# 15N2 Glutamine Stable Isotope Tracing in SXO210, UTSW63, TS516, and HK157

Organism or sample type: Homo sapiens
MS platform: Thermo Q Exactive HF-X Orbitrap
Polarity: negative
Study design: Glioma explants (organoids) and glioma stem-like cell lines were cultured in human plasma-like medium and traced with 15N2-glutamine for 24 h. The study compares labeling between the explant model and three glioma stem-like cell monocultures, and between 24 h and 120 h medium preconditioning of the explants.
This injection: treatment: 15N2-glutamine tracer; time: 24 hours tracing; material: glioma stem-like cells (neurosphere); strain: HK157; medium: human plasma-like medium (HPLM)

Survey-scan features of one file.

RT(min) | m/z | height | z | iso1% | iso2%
7.34 | 385.114 | 6.4e4 | - | - | -
7.36 | 119.947 | 4.5e5 | - | - | -
7.36 | 179.056 | 4.4e5 | - | - | -
7.36 | 202.019 | 7.7e4 | - | - | -
7.36 | 222.937 | 6.7e4 | - | - | -
7.36 | 336.887 | 4.2e4 | - | - | -
7.38 | 113.024 | 4.5e5 | 1 | 6 | -
7.38 | 88.040 | 4.1e5 | - | - | -
7.38 | 85.029 | 8.7e4 | - | - | -
7.38 | 328.925 | 4.6e4 | - | - | -
7.38 | 196.900 | 4.3e4 | - | - | -
7.40 | 139.984 | 1.4e5 | - | - | -
7.42 | 167.021 | 6.5e5 | - | - | -
7.42 | 188.020 | 6.5e5 | - | - | -
7.42 | 188.009 | 1.7e5 | - | - | -
7.42 | 201.025 | 1.3e5 | - | - | -
7.42 | 190.007 | 7.2e4 | - | - | -
7.42 | 290.088 | 7.1e4 | - | - | -
7.42 | 220.007 | 6.9e4 | - | - | -
7.42 | 212.054 | 6.0e4 | - | - | -
7.42 | 129.994 | 5.3e4 | - | - | -
7.42 | 322.083 | 4.8e4 | - | - | -
7.44 | 323.079 | 1.6e5 | - | - | -
7.44 | 310.114 | 1.5e5 | - | - | -
7.44 | 283.102 | 1.3e5 | - | - | -
7.44 | 169.030 | 1.2e5 | - | - | -
7.44 | 232.979 | 1.0e5 | - | - | -
7.44 | 135.059 | 8.7e4 | - | - | -
7.44 | 115.015 | 8.5e4 | - | - | -
7.44 | 141.048 | 7.6e4 | - | - | -
7.44 | 225.976 | 6.3e4 | - | - | -
7.44 | 210.002 | 6.2e4 | - | - | -
7.44 | 252.038 | 5.9e4 | - | - | -
7.44 | 156.994 | 5.7e4 | - | - | -
7.44 | 116.928 | 5.2e4 | - | - | -
7.44 | 95.980 | 5.0e4 | - | - | -
7.44 | 307.980 | 4.4e4 | - | - | -
7.44 | 243.062 | 4.3e4 | - | - | -
7.44 | 386.977 | 4.0e4 | - | - | -
7.46 | 72.993 | 5.3e5 | - | - | -
7.46 | 234.047 | 1.1e5 | - | - | -
7.46 | 250.021 | 6.6e4 | - | - | -
7.46 | 96.960 | 6.6e4 | - | - | -
7.46 | 305.095 | 6.1e4 | - | - | -
7.46 | 239.003 | 6.0e4 | - | - | -
7.46 | 137.986 | 4.2e4 | - | - | -
7.48 | 283.030 | 5.4e5 | 1 | 7 | -
7.48 | 212.065 | 4.0e5 | 1 | 8 | -
7.48 | 131.046 | 2.7e5 | - | - | -
7.48 | 357.046 | 1.8e5 | - | - | -
7.48 | 228.039 | 1.5e5 | - | - | -
7.48 | 205.991 | 1.4e5 | - | - | -
7.48 | 360.011 | 1.4e5 | - | - | -
7.48 | 294.069 | 1.0e5 | - | - | -
7.48 | 257.036 | 9.9e4 | - | - | -
7.48 | 241.092 | 8.4e4 | - | - | -
7.48 | 256.095 | 8.3e4 | - | - | -
7.48 | 170.010 | 6.5e4 | - | - | -
7.48 | 164.994 | 5.2e4 | - | - | -
7.48 | 136.943 | 4.9e4 | - | - | -
7.48 | 379.028 | 4.8e4 | - | - | -
7.48 | 214.044 | 4.8e4 | - | - | -
7.48 | 231.013 | 4.5e4 | - | - | -
7.50 | 190.018 | 6.2e5 | - | - | -
7.50 | 299.087 | 6.1e5 | - | - | -
7.50 | 203.994 | 4.9e5 | - | - | -
7.50 | 152.044 | 4.2e5 | - | - | -
7.50 | 387.165 | 3.7e5 | - | - | -
7.50 | 215.039 | 3.4e5 | - | - | -
7.50 | 341.072 | 2.7e5 | - | - | -
7.50 | 366.109 | 2.4e5 | - | - | -
7.50 | 292.072 | 2.3e5 | - | - | -
7.50 | 310.125 | 2.2e5 | - | - | -
7.50 | 156.001 | 1.7e5 | - | - | -
7.50 | 436.165 | 1.7e5 | - | - | -
7.50 | 282.033 | 1.5e5 | - | - | -
7.50 | 452.139 | 9.5e4 | - | - | -
7.50 | 417.002 | 8.1e4 | - | - | -
7.50 | 343.069 | 7.5e4 | - | - | -
7.50 | 494.124 | 6.7e4 | - | - | -
7.50 | 167.014 | 6.5e4 | - | - | -
7.50 | 321.069 | 5.9e4 | - | - | -
7.50 | 189.088 | 5.7e4 | - | - | -
7.50 | 399.031 | 4.4e4 | - | - | -
7.50 | 584.030 | 4.1e4 | - | - | -
7.50 | 157.006 | 4.1e4 | - | - | -
7.52 | 361.007 | 5.2e5 | 1 | 12 | -
7.52 | 112.051 | 4.8e5 | - | - | -
7.52 | 167.025 | 1.8e5 | - | - | -
7.52 | 320.072 | 1.6e5 | - | - | -
7.52 | 243.083 | 1.5e5 | - | - | -
7.52 | 303.001 | 1.4e5 | - | - | -
7.52 | 226.977 | 1.1e5 | - | - | -
7.52 | 415.004 | 1.0e5 | - | - | -
7.52 | 510.097 | 8.7e4 | - | - | -
7.52 | 178.072 | 8.1e4 | - | - | -
7.52 | 359.043 | 7.1e4 | - | - | -
7.52 | 189.024 | 6.7e4 | - | - | -
7.52 | 96.020 | 6.6e4 | - | - | -
7.52 | 384.985 | 5.9e4 | - | - | -
7.52 | 131.059 | 5.6e4 | - | - | -
7.52 | 430.978 | 5.2e4 | - | - | -
7.52 | 111.009 | 5.2e4 | - | - | -
7.53 | 168.018 | 4.4e5 | - | - | -
7.53 | 298.114 | 2.5e5 | - | - | -
7.53 | 166.013 | 2.1e5 | - | - | -
7.53 | 145.999 | 1.8e5 | - | - | -
7.53 | 251.998 | 1.5e5 | - | - | -
7.53 | 76.970 | 1.4e5 | - | - | -
7.53 | 124.015 | 1.3e5 | - | - | -
7.53 | 245.979 | 1.1e5 | - | - | -
7.53 | 347.103 | 9.8e4 | - | - | -
7.53 | 384.833 | 9.3e4 | - | - | -
7.53 | 247.976 | 9.2e4 | - | - | -
7.53 | 179.014 | 9.0e4 | - | - | -
7.53 | 152.996 | 8.5e4 | - | - | -
7.53 | 89.037 | 7.3e4 | - | - | -
7.53 | 182.021 | 6.5e4 | - | - | -
7.53 | 401.028 | 5.4e4 | - | - | -
7.53 | 399.144 | 5.1e4 | - | - | -
7.53 | 357.141 | 5.0e4 | - | - | -
7.53 | 86.025 | 4.1e4 | - | - | -
7.55 | 224.979 | 2.7e5 | - | - | -
7.55 | 230.016 | 1.4e5 | - | - | -
7.55 | 368.108 | 1.2e5 | - | - | -
7.55 | 336.046 | 1.1e5 | - | - | -
7.55 | 306.100 | 1.0e5 | - | - | -
7.55 | 319.912 | 1.0e5 | - | - | -
7.55 | 141.020 | 7.3e4 | - | - | -
7.55 | 261.953 | 6.8e4 | - | - | -
7.55 | 156.005 | 6.5e4 | - | - | -
7.55 | 263.950 | 5.2e4 | - | - | -
7.55 | 294.991 | 4.4e4 | - | - | -
7.57 | 211.001 | 5.3e5 | - | - | -
7.57 | 176.009 | 1.2e5 | - | - | -
7.57 | 155.037 | 4.6e4 | - | - | -
7.59 | 98.967 | 8.1e5 | - | - | -
7.59 | 80.917 | 6.6e5 | - | - | -
7.59 | 78.919 | 5.2e5 | - | - | -
7.59 | 170.833 | 2.6e5 | - | - | -
7.59 | 270.966 | 2.4e5 | - | - | -
7.59 | 180.087 | 2.0e5 | - | - | -
7.59 | 260.980 | 1.6e5 | - | - | -
7.59 | 72.009 | 1.6e5 | - | - | -
7.59 | 258.982 | 1.3e5 | - | - | -
7.59 | 252.038 | 1.1e5 | - | - | -
7.59 | 136.991 | 1.0e5 | - | - | -
7.59 | 170.043 | 8.8e4 | - | - | -
7.59 | 134.047 | 8.1e4 | - | - | -
7.59 | 202.997 | 5.6e4 | - | - | -
7.61 | 268.969 | 1.6e5 | - | - | -
7.61 | 293.176 | 1.4e5 | - | - | -
7.61 | 272.964 | 1.2e5 | - | - | -
7.61 | 261.885 | 6.8e4 | - | - | -
7.61 | 124.040 | 5.7e4 | - | - | -
7.63 | 74.025 | 4.7e5 | - | - | -
7.63 | 110.036 | 4.1e5 | - | - | -
7.63 | 268.801 | 2.8e5 | - | - | -
7.63 | 308.116 | 2.4e5 | - | - | -
7.63 | 168.836 | 2.3e5 | - | - | -
7.63 | 172.830 | 1.7e5 | - | - | -
7.63 | 266.804 | 1.7e5 | - | - | -
7.63 | 217.026 | 1.6e5 | - | - | -
7.63 | 217.023 | 1.6e5 | - | - | -
7.63 | 321.841 | 1.5e5 | - | - | -
7.63 | 288.769 | 1.1e5 | - | - | -
7.63 | 247.908 | 8.5e4 | - | - | -
7.63 | 311.168 | 7.3e4 | - | - | -
7.63 | 282.978 | 5.4e4 | - | - | -
7.63 | 255.016 | 4.9e4 | - | - | -
7.63 | 191.020 | 4.2e4 | - | - | -
7.65 | 80.965 | 7.4e5 | - | - | -
7.65 | 284.775 | 4.9e5 | - | - | -
7.65 | 300.749 | 3.9e5 | - | - | -
7.65 | 231.010 | 3.8e5 | - | - | -
7.65 | 150.886 | 3.8e5 | - | - | -
7.65 | 286.772 | 3.5e5 | - | - | -
7.65 | 282.778 | 2.9e5 | - | - | -
7.65 | 152.883 | 2.6e5 | - | - | -
7.65 | 181.015 | 2.6e5 | - | - | -
7.65 | 166.039 | 2.4e5 | - | - | -
7.65 | 270.798 | 2.3e5 | - | - | -
7.65 | 110.976 | 2.2e5 | - | - | -
7.65 | 190.039 | 2.1e5 | - | - | -
7.65 | 166.860 | 2.0e5 | - | - | -
7.65 | 302.746 | 2.0e5 | - | - | -
7.65 | 117.030 | 2.0e5 | - | - | -
7.65 | 298.751 | 1.9e5 | - | - | -
7.65 | 226.816 | 1.7e5 | - | - | -
7.65 | 118.074 | 1.7e5 | - | - | -
7.65 | 118.027 | 1.7e5 | - | - | -
7.65 | 110.072 | 1.6e5 | - | - | -
7.65 | 228.013 | 1.6e5 | - | - | -
7.65 | 224.819 | 1.6e5 | - | - | -
7.65 | 217.088 | 1.5e5 | - | - | -
7.65 | 316.722 | 1.5e5 | - | - | -
7.65 | 216.970 | 1.5e5 | - | - | -
7.65 | 226.016 | 1.4e5 | - | - | -
7.65 | 210.842 | 1.4e5 | - | - | -
7.65 | 318.720 | 1.4e5 | - | - | -
7.65 | 168.857 | 1.3e5 | - | - | -
7.65 | 173.056 | 1.2e5 | - | - | -
7.65 | 155.059 | 1.1e5 | - | - | -
7.65 | 242.790 | 1.1e5 | - | - | -
7.65 | 171.031 | 1.1e5 | - | - | -
7.65 | 307.119 | 9.5e4 | - | - | -
7.65 | 228.813 | 9.5e4 | - | - | -
7.65 | 168.036 | 8.8e4 | - | - | -
7.65 | 219.045 | 8.6e4 | - | - | -
7.65 | 160.015 | 8.3e4 | - | - | -
7.65 | 118.047 | 8.0e4 | - | - | -
7.65 | 293.010 | 7.7e4 | - | - | -
7.65 | 154.881 | 7.2e4 | - | - | -
7.65 | 155.009 | 6.9e4 | - | - | -
7.65 | 184.831 | 5.9e4 | - | - | -
7.65 | 85.004 | 5.9e4 | - | - | -
7.65 | 99.020 | 5.7e4 | - | - | -
7.65 | 112.015 | 4.9e4 | - | - | -
7.65 | 435.173 | 4.7e4 | - | - | -
7.65 | 309.171 | 4.4e4 | - | - | -
7.67 | 224.040 | 7.5e5 | - | - | -
7.67 | 158.040 | 5.0e5 | - | - | -
7.67 | 94.018 | 4.0e5 | - | - | -
7.67 | 321.003 | 3.2e5 | - | - | -
7.67 | 290.088 | 2.8e5 | - | - | -
7.67 | 343.994 | 2.5e5 | - | - | -
7.67 | 318.010 | 2.3e5 | - | - | -
7.67 | 133.988 | 2.3e5 | - | - | -
7.67 | 112.896 | 2.3e5 | - | - | -
7.67 | 168.948 | 2.1e5 | - | - | -
7.67 | 282.033 | 1.8e5 | - | - | -
7.67 | 246.057 | 1.7e5 | - | - | -
7.67 | 137.940 | 1.5e5 | - | - | -
7.67 | 286.880 | 1.4e5 | - | - | -
7.67 | 96.015 | 1.4e5 | - | - | -
7.67 | 315.041 | 1.3e5 | - | - | -
7.67 | 223.044 | 1.3e5 | - | - | -
7.67 | 302.018 | 1.3e5 | - | - | -
7.67 | 176.056 | 1.2e5 | - | - | -
7.67 | 329.030 | 1.2e5 | - | - | -
7.67 | 387.003 | 9.0e4 | - | - | -
7.67 | 168.993 | 8.1e4 | - | - | -
7.67 | 182.834 | 7.7e4 | - | - | -
7.67 | 136.891 | 7.1e4 | - | - | -
7.67 | 236.105 | 5.0e4 | - | - | -
7.69 | 329.922 | 6.4e5 | - | - | -
7.69 | 259.920 | 6.1e5 | - | - | -
7.69 | 128.892 | 5.6e5 | 1 | 17 | -
7.69 | 254.938 | 5.5e5 | - | - | -
7.69 | 234.931 | 3.6e5 | - | - | -
7.69 | 251.945 | 3.1e5 | - | - | -
7.69 | 301.931 | 2.7e5 | - | - | -
7.69 | 356.915 | 2.4e5 | - | - | -
7.69 | 434.892 | 2.4e5 | - | - | -
7.69 | 146.866 | 2.2e5 | - | - | -
7.69 | 87.972 | 2.2e5 | - | - | -
7.69 | 275.935 | 1.7e5 | - | - | -
7.69 | 278.938 | 1.6e5 | - | - | -
7.69 | 277.931 | 1.5e5 | - | - | -
7.69 | 236.928 | 1.4e5 | - | - | -
7.69 | 384.831 | 1.4e5 | - | - | -
7.69 | 89.970 | 1.4e5 | - | - | -
7.69 | 163.840 | 1.2e5 | - | - | -
7.69 | 433.896 | 1.2e5 | - | - | -
7.69 | 144.970 | 1.1e5 | - | - | -
7.69 | 241.965 | 8.7e4 | - | - | -
7.69 | 384.986 | 8.2e4 | - | - | -
7.69 | 218.941 | 6.3e4 | - | - | -
7.71 | 94.990 | 7.4e5 | - | - | -
7.71 | 197.958 | 7.2e5 | - | - | -
7.71 | 117.019 | 6.1e5 | - | - | -
7.71 | 199.954 | 3.7e5 | - | - | -
7.71 | 302.928 | 3.7e5 | 1 | 27 | -
7.71 | 140.976 | 2.9e5 | - | - | -
7.71 | 142.973 | 2.8e5 | - | - | -
7.71 | 144.869 | 2.5e5 | - | - | -
7.71 | 96.987 | 2.5e5 | - | - | -
7.71 | 74.940 | 2.4e5 | - | - | -
7.71 | 131.035 | 2.0e5 | - | - | -
7.71 | 242.961 | 1.3e5 | - | - | -
7.71 | 129.032 | 1.1e5 | - | - | -
7.71 | 382.902 | 1.1e5 | - | - | -
7.71 | 358.912 | 1.1e5 | - | - | -
7.71 | 112.897 | 9.3e4 | - | - | -
7.71 | 115.003 | 8.9e4 | - | - | -
7.71 | 193.979 | 8.8e4 | - | - | -
7.71 | 148.863 | 6.8e4 | - | - | -
7.71 | 159.066 | 6.5e4 | - | - | -
7.72 | 276.931 | 7.9e5 | - | - | -
7.72 | 130.889 | 7.3e5 | 1 | 12 | 37
7.72 | 380.905 | 5.3e5 | - | - | -
7.72 | 260.918 | 3.8e5 | - | - | -
7.72 | 200.951 | 1.9e5 | - | - | -
7.72 | 165.837 | 1.3e5 | - | - | -
7.72 | 362.894 | 1.2e5 | - | - | -
7.72 | 385.112 | 1.2e5 | - | - | -
7.72 | 334.913 | 1.0e5 | - | - | -
7.72 | 94.942 | 9.7e4 | - | - | -
7.72 | 347.075 | 8.1e4 | - | - | -
7.74 | 346.891 | 5.9e5 | 1 | 19 | 43
7.74 | 288.120 | 3.9e5 | - | - | -
7.74 | 112.999 | 3.7e5 | - | - | -
7.74 | 379.909 | 2.8e5 | - | - | -
7.74 | 253.941 | 2.0e5 | - | - | -
7.74 | 92.944 | 1.6e5 | - | - | -
7.74 | 338.895 | 1.3e5 | - | - | -
7.74 | 385.110 | 1.1e5 | - | - | -
7.74 | 196.065 | 1.1e5 | - | - | -
7.74 | 357.915 | 8.6e4 | - | - | -
7.76 | 336.898 | 7.9e5 | - | - | -
7.76 | 232.924 | 6.9e5 | - | - | -
7.76 | 283.029 | 6.8e5 | - | - | -
7.76 | 331.071 | 6.7e5 | - | - | -
7.76 | 311.912 | 4.5e5 | - | - | -
7.76 | 102.019 | 4.2e5 | - | - | -
7.76 | 75.009 | 3.4e5 | - | - | -
7.76 | 361.007 | 3.4e5 | - | - | -
7.76 | 406.902 | 2.9e5 | - | - | -
7.76 | 142.051 | 2.2e5 | - | - | -
7.76 | 335.902 | 2.1e5 | - | - | -
7.76 | 134.894 | 2.0e5 | - | - | -
7.76 | 272.089 | 1.5e5 | - | - | -
7.76 | 412.072 | 1.4e5 | - | - | -
7.76 | 233.924 | 1.3e5 | - | - | -
7.76 | 234.921 | 1.0e5 | - | - | -
7.76 | 184.984 | 9.9e4 | - | - | -
7.76 | 143.010 | 8.7e4 | - | - | -
7.76 | 248.054 | 8.5e4 | - | - | -
7.76 | 255.938 | 7.5e4 | - | - | -
7.76 | 112.040 | 5.4e4 | - | - | -
7.78 | 197.940 | 7.2e5 | - | - | -
7.78 | 125.006 | 6.3e5 | - | - | -
7.78 | 209.934 | 6.2e5 | - | - | -
7.78 | 286.912 | 5.9e5 | - | - | -
7.78 | 174.964 | 5.7e5 | - | - | -
7.78 | 291.083 | 5.5e5 | - | - | -
7.78 | 199.937 | 3.0e5 | - | - | -
7.78 | 111.947 | 3.0e5 | - | - | -
7.78 | 306.076 | 3.0e5 | - | - | -
7.78 | 168.043 | 2.6e5 | - | - | -
7.78 | 211.931 | 2.5e5 | - | - | -
7.78 | 212.928 | 2.3e5 | - | - | -
7.78 | 116.035 | 2.3e5 | - | - | -
7.78 | 288.909 | 2.2e5 | - | - | -
7.78 | 159.984 | 2.2e5 | - | - | -
7.78 | 231.018 | 2.0e5 | - | - | -
7.78 | 214.975 | 2.0e5 | - | - | -
7.78 | 81.953 | 1.8e5 | - | - | -
7.78 | 176.961 | 1.6e5 | - | - | -
7.78 | 479.117 | 1.4e5 | - | - | -
7.78 | 170.046 | 1.2e5 | - | - | -
7.78 | 106.981 | 1.2e5 | - | - | -
7.78 | 239.924 | 1.2e5 | - | - | -
7.78 | 300.891 | 9.8e4 | - | - | -
7.78 | 255.898 | 9.3e4 | - | - | -
7.78 | 288.974 | 8.8e4 | - | - | -
7.78 | 313.857 | 8.1e4 | - | - | -
7.78 | 187.097 | 7.7e4 | - | - | -
7.78 | 144.030 | 7.6e4 | - | - | -
7.78 | 126.029 | 6.6e4 | - | - | -
7.80 | 492.133 | 7.2e5 | - | - | -
7.80 | 147.066 | 6.6e5 | - | - | -
7.80 | 418.000 | 3.7e5 | - | - | -
7.80 | 285.989 | 3.7e5 | - | - | -
7.80 | 101.072 | 3.6e5 | - | - | -
7.80 | 224.845 | 3.4e5 | - | - | -
7.80 | 125.004 | 3.0e5 | - | - | -
7.80 | 321.966 | 2.8e5 | - | - | -
7.80 | 328.962 | 2.5e5 | - | - | -
7.80 | 98.025 | 2.1e5 | - | - | -
7.80 | 580.971 | 2.1e5 | - | - | -
7.80 | 351.976 | 1.8e5 | - | - | -
7.80 | 251.018 | 1.6e5 | - | - | -
7.80 | 391.147 | 1.6e5 | - | - | -
7.80 | 261.072 | 1.5e5 | - | - | -
7.80 | 293.176 | 1.5e5 | - | - | -
7.80 | 344.936 | 1.3e5 | - | - | -
7.80 | 157.087 | 1.2e5 | - | - | -
7.80 | 241.921 | 1.2e5 | - | - | -
7.80 | 327.181 | 1.2e5 | - | - | -
7.80 | 245.114 | 1.1e5 | - | - | -
7.80 | 346.934 | 1.1e5 | - | - | -
7.80 | 230.032 | 1.0e5 | - | - | -
7.80 | 86.025 | 9.1e4 | - | - | -
7.80 | 122.024 | 8.6e4 | - | - | -
7.80 | 88.005 | 7.2e4 | - | - | -
7.80 | 77.588 | 7.0e4 | - | - | -
7.80 | 237.091 | 5.8e4 | - | - | -
7.80 | 117.056 | 5.5e4 | - | - | -
7.82 | 405.092 | 7.8e5 | - | - | -
7.82 | 132.954 | 4.7e5 | - | - | -
7.82 | 173.082 | 3.2e5 | - | - | -
7.82 | 378.097 | 3.0e5 | 1 | 34 | -
7.82 | 318.051 | 2.2e5 | - | - | -
7.82 | 466.123 | 1.8e5 | - | - | -
7.82 | 150.889 | 1.5e5 | - | - | -
7.82 | 698.079 | 1.3e5 | - | - | -
7.82 | 243.029 | 1.2e5 | - | - | -
7.82 | 299.965 | 1.2e5 | - | - | -
7.82 | 284.267 | 1.2e5 | - | - | -
